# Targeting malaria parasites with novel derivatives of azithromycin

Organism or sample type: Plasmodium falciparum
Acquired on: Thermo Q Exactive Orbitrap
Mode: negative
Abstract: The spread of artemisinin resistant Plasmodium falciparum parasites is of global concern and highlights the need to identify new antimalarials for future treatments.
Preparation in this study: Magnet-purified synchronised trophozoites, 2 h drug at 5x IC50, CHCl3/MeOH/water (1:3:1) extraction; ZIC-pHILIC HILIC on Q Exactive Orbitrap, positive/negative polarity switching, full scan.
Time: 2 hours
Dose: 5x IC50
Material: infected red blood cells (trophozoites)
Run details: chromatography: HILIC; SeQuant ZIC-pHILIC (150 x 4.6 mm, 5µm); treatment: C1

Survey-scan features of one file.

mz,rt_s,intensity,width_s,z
266.804,833,5.3e5,22,-
150.887,833,6.4e5,39,-
213.017,833,5.6e5,11,1
210.843,833,5.5e5,28,-
326.760,833,3.1e5,17,-
92.928,834,2.1e6,14,-
152.884,834,6.7e5,32,-
208.845,834,4.3e5,24,-
268.801,835,8.9e5,23,-
94.925,837,1.5e6,44,-
488.237,837,4.0e5,16,1
507.082,837,3.3e5,14,1
373.209,839,3.1e5,15,1
245.078,843,9.6e5,14,1
218.067,852,6.4e5,14,-
249.055,852,6.0e5,14,1
306.106,852,3.0e5,17,-
275.089,853,1.2e6,12,1
215.033,854,6.0e6,30,1
386.018,854,5.7e5,18,1
131.046,854,3.4e5,18,-
328.059,856,2.0e6,16,1
364.036,856,7.2e5,14,1
342.053,856,5.0e5,14,1
152.535,856,3.8e5,12,-
169.834,856,3.2e5,19,-
306.076,857,8.8e7,15,1
96.970,857,1.8e7,32,1
272.089,857,1.7e6,15,-
195.051,857,3.1e6,13,1
306.010,858,3.2e5,14,-
96.970,860,1.8e7,6,-
98.967,860,7.9e6,17,-
118.051,862,4.1e6,13,1
92.928,864,1.6e6,6,-
218.036,865,1.8e6,12,1
168.043,865,1.1e6,12,1
154.028,865,4.4e5,13,-
231.062,867,1.4e6,14,1
244.059,867,6.3e5,15,-
154.062,868,3.2e6,12,1
188.057,868,1.0e6,15,1
423.152,868,3.2e5,13,1
304.115,869,1.4e6,11,1
110.985,870,6.7e5,9,-
261.073,872,8.8e6,10,1
164.035,872,4.3e5,15,-
246.062,874,4.8e6,12,1
261.138,875,3.0e6,27,1
247.094,875,4.0e6,16,1
713.474,875,3.7e6,14,1
204.005,875,2.4e6,12,1
225.987,875,6.0e5,13,-
269.076,875,4.5e5,13,1
487.306,878,1.0e7,18,-
489.303,878,3.7e6,17,1
165.019,878,3.5e6,72,-
128.035,878,2.3e6,20,-
438.111,878,3.9e5,10,1
146.046,879,4.1e7,19,1
102.056,879,5.3e5,19,-
293.099,880,5.8e5,11,1
315.081,882,3.3e6,11,1
337.063,882,1.6e6,12,1
506.098,882,5.0e5,10,1
484.116,882,4.0e5,10,1
359.045,883,6.9e5,13,1
121.030,885,5.4e5,52,1
166.023,885,3.2e5,71,-
168.028,886,1.7e6,11,1
208.020,887,4.6e5,10,1
598.382,887,4.6e5,9,1
533.254,888,7.6e5,28,1
314.098,888,7.1e5,8,1
336.079,888,4.2e5,8,-
531.255,889,8.2e5,27,-
203.067,889,3.0e5,15,1
325.125,890,3.6e5,8,1
145.062,891,8.3e6,12,1
167.044,892,1.1e6,11,1
313.113,892,5.3e5,7,1
207.037,892,4.1e5,12,1
127.051,892,3.1e5,12,-
166.054,895,7.3e5,76,1
300.082,895,4.7e5,10,1
100.986,895,4.2e5,25,-
154.012,898,1.4e6,16,-
194.005,898,5.6e5,16,1
88.040,898,3.4e5,12,-
287.050,899,1.6e6,12,1
132.030,900,2.1e7,15,1
584.367,900,1.2e6,15,1
171.006,900,9.0e5,15,1
487.100,900,7.4e5,14,1
429.058,900,4.8e5,14,1
309.032,900,4.1e5,12,1
115.004,900,3.1e5,16,-
334.034,907,4.3e5,14,1
243.099,909,1.9e6,15,-
113.036,911,3.8e5,13,-
131.046,912,4.5e6,13,1
225.161,912,3.1e6,68,1
323.028,912,7.5e5,13,1
153.028,913,6.3e5,13,1
242.151,913,4.7e5,25,-
285.082,913,3.1e5,10,1
606.075,915,1.2e6,16,1
739.498,916,5.8e5,66,-
298.070,921,7.6e5,16,-
261.038,923,6.8e5,14,1
204.913,925,4.9e5,23,-
347.040,928,4.5e5,14,1
426.023,929,2.4e6,19,1
229.083,933,3.5e6,15,1
515.329,934,4.7e5,62,-
189.052,935,5.0e5,13,1
94.981,935,4.3e5,30,-
171.041,936,8.6e5,13,1
117.019,936,3.8e5,16,1
147.030,938,3.9e5,17,1
140.012,939,4.1e6,16,1
514.327,939,1.8e6,62,-
513.330,940,1.9e6,62,-
677.497,940,6.0e5,64,1
94.981,940,5.0e5,8,-
740.498,940,4.3e5,63,1
217.960,940,3.0e5,16,-
104.035,941,1.5e6,13,1
556.372,941,3.9e5,13,1
451.329,941,2.9e6,63,1
220.887,944,4.1e5,30,-
96.970,947,1.7e6,4,-
483.185,947,7.2e5,20,1
237.989,952,3.4e5,15,-
96.970,955,4.1e7,5,-
610.800,955,4.4e5,22,-
512.823,957,7.1e5,21,-
414.846,957,5.3e5,18,-
850.776,957,3.6e5,18,-
216.929,959,9.7e5,23,-
194.932,959,8.0e5,15,-
292.896,959,4.7e5,14,-
194.911,960,5.7e5,16,-
880.785,960,3.5e5,13,-
889.298,960,3.4e5,14,-
194.961,961,1.0e6,13,-
96.963,961,6.1e5,13,-
292.951,961,4.8e5,13,-
96.975,961,4.1e5,17,-
158.925,962,1.5e6,15,-
317.058,962,8.6e5,16,-
840.309,962,4.6e5,14,-
549.306,962,4.0e5,17,-
415.035,962,3.9e5,13,-
608.837,962,3.8e5,19,-
194.946,963,1.6e8,14,1
292.923,963,8.4e7,14,1
96.970,963,7.8e7,12,-
176.936,963,6.0e7,14,1
390.900,963,2.7e7,13,1
488.877,963,1.1e7,13,1
428.856,963,4.5e6,18,-
586.854,963,4.3e6,13,-
330.879,963,3.5e6,21,-
526.833,963,2.6e6,19,-
624.810,963,1.7e6,21,-
276.988,963,1.4e6,13,-
684.831,963,1.4e6,13,-
412.882,963,1.1e6,18,-
722.787,963,1.0e6,26,-
510.859,963,6.9e5,16,-
782.809,963,6.8e5,12,-
387.117,963,5.9e5,14,-
791.322,963,4.9e5,11,-
314.906,964,9.9e5,19,-
98.974,964,7.3e5,17,-
356.999,964,4.0e5,21,-
283.265,966,4.4e5,159,-
752.799,966,3.6e5,21,1
430.856,966,3.4e5,19,-
96.978,967,3.5e5,14,-
232.902,968,3.7e6,27,-
820.765,968,4.9e5,24,-
214.892,968,4.2e5,26,-
96.960,969,5.3e5,15,-
801.786,969,3.9e5,18,-
918.741,969,3.4e5,22,-
134.926,972,7.6e5,41,-
445.053,973,2.2e6,12,-
196.926,974,1.3e6,44,-
145.014,974,6.0e5,13,-
152.936,978,4.0e5,36,-
662.766,979,5.7e5,20,1
259.023,979,5.5e5,29,1
564.789,979,5.0e5,19,-
760.744,979,4.1e5,16,-
260.125,982,5.6e5,14,1
466.812,982,4.5e5,27,-
700.723,982,3.1e5,19,1
289.033,983,6.3e5,15,1
368.835,984,4.5e5,37,-
602.745,984,3.1e5,21,-
504.768,990,3.2e5,28,1
133.014,994,1.2e7,14,1
115.004,995,6.2e5,15,1
252.848,996,4.6e5,68,-
565.048,1002,9.2e5,15,1
116.960,1007,2.6e6,72,-
160.950,1007,2.3e6,71,-
202.120,1007,5.0e5,16,1
308.815,1007,4.0e5,57,-
190.892,1008,5.8e5,74,-
272.838,1008,4.8e5,56,-
154.062,1010,5.0e5,76,-
236.861,1013,3.8e5,57,-
742.069,1021,5.1e5,16,1
179.056,1023,5.9e5,14,1
259.023,1024,1.7e6,14,1
514.327,1024,9.1e5,70,1
487.306,1024,4.4e5,54,1
372.142,1033,3.3e5,14,1
226.165,1036,3.4e5,275,-
132.030,1039,3.1e5,15,1
175.036,1041,7.7e5,15,1
611.145,1051,9.3e5,14,1
259.023,1054,8.9e5,15,1
96.970,1068,1.5e6,25,-
174.918,1070,3.3e5,81,-
247.058,1075,5.8e5,13,1
216.929,1085,4.8e5,45,-
96.960,1093,5.8e5,6,-
96.970,1095,1.4e6,15,-
96.960,1098,1.0e6,5,-
96.960,1107,2.3e6,9,-
96.970,1107,1.1e6,7,-
194.937,1113,1.2e6,44,-
96.960,1120,3.2e6,13,-
88.988,1123,4.7e5,27,-
196.923,1124,6.7e5,24,-
194.928,1124,7.2e6,24,-
96.960,1125,3.5e6,16,-
216.910,1129,1.6e6,31,-
505.989,1129,6.2e5,136,1
118.942,1129,6.1e5,56,-
216.919,1130,5.5e5,102,-
88.988,1130,4.5e5,15,-
173.009,1130,3.3e5,37,-
549.297,1135,1.4e6,60,1
88.988,1145,3.6e5,40,-
149.009,1154,4.2e5,210,-
191.020,1160,6.5e5,27,1
96.970,1168,8.0e5,31,-
96.960,1179,6.5e5,47,-
96.970,1199,7.7e5,19,-
96.970,1212,7.0e5,15,-
96.970,1234,6.0e5,13,-
96.970,1240,5.7e5,13,-
96.960,1255,3.5e5,8,-
307.152,1261,3.9e5,25,1
96.970,1274,4.2e5,7,-
96.960,1277,3.3e5,7,-
96.970,1278,3.9e5,14,-
96.960,1285,3.4e5,48,-
96.970,1294,3.4e5,29,-
96.970,1328,3.5e5,13,-
96.970,1357,3.6e5,33,-
514.328,1358,3.3e5,25,-
145.098,1361,1.2e6,15,1
96.970,1369,3.5e5,7,-
96.970,1376,3.3e5,24,-
96.970,1399,3.1e5,12,-
173.105,1446,1.4e6,26,1
90.971,1601,3.1e5,34,-
90.971,1619,3.0e5,6,-
156.943,1629,5.4e5,280,1
222.915,1635,4.5e5,62,-
100.986,1635,3.6e5,6,-
531.255,1652,3.7e5,21,1
277.145,1653,8.9e5,14,1
94.981,1654,6.7e5,8,-
100.986,1654,4.7e5,19,-
96.970,1654,3.3e5,12,-
94.981,1660,6.5e5,16,-
288.157,1664,6.9e5,32,1
495.324,1664,4.3e5,17,-
166.054,1665,2.4e6,89,-
742.554,1666,3.3e5,19,-
492.872,1666,3.0e5,18,-
261.138,1667,6.6e5,37,1
490.874,1667,3.6e5,23,-
225.203,1667,3.1e5,16,-
512.346,1668,3.3e5,23,-
182.010,1669,1.3e6,32,-
728.532,1669,4.1e5,30,-
226.165,1671,5.1e6,42,-
515.331,1672,3.7e6,44,-
381.203,1672,4.3e5,33,-
250.145,1673,3.3e5,30,-
225.161,1675,4.0e7,42,-
451.329,1676,5.1e7,36,1
311.169,1676,6.2e5,29,1
227.167,1676,4.2e5,43,-
281.249,1676,3.3e5,33,1
473.311,1678,1.6e6,44,-
535.312,1678,8.3e5,39,-
965.667,1678,3.3e5,29,-
225.184,1678,3.1e5,25,-
489.303,1679,1.2e6,48,1
451.264,1679,4.0e5,34,-
453.335,1680,2.3e6,35,-
205.160,1680,4.1e5,17,-
488.309,1682,9.8e5,49,-
325.185,1682,3.1e5,28,-
761.480,1683,1.1e6,34,-
516.333,1683,6.6e5,44,-
253.218,1683,3.8e5,32,-
700.481,1683,3.3e5,29,1
513.329,1684,3.5e7,35,-
677.497,1684,2.0e7,29,1
740.501,1684,1.0e7,30,-
474.314,1684,4.7e5,39,1
742.498,1684,4.5e5,27,-
451.395,1684,3.5e5,34,-
451.277,1684,3.0e5,34,-
487.306,1685,3.4e6,48,-
248.080,1685,3.8e5,8,2
391.285,1686,2.2e6,10,1
224.166,1686,4.1e5,39,-
739.498,1687,2.3e7,29,-
514.329,1687,1.6e7,42,-
741.504,1687,2.5e6,31,-
496.305,1687,4.1e5,12,-
297.153,1687,3.2e5,28,-
699.479,1689,8.5e5,31,-
762.482,1689,4.7e5,37,-
100.986,1698,6.9e5,43,-
213.115,1709,7.8e5,20,1
100.986,1711,9.1e5,13,-
100.986,1715,9.8e5,8,-
348.022,1722,5.9e5,28,-
303.037,1726,4.9e5,26,1
100.986,1729,1.0e6,10,-
258.052,1730,4.1e5,22,1
100.986,1733,1.0e6,4,-
100.986,1744,1.1e6,13,-
100.986,1751,1.1e6,7,-
100.986,1770,1.3e6,19,-
100.986,1777,1.3e6,7,-
100.986,1788,1.3e6,9,-
100.986,1802,1.5e6,14,-
100.986,1809,1.5e6,7,-
100.986,1818,1.5e6,10,-
100.986,1824,1.7e6,15,-
100.986,1843,1.9e6,10,-
100.986,1876,2.1e6,33,-
100.986,1887,2.2e6,12,-
100.986,1903,2.4e6,9,-
100.986,1906,2.5e6,9,-
100.986,1915,2.6e6,6,-
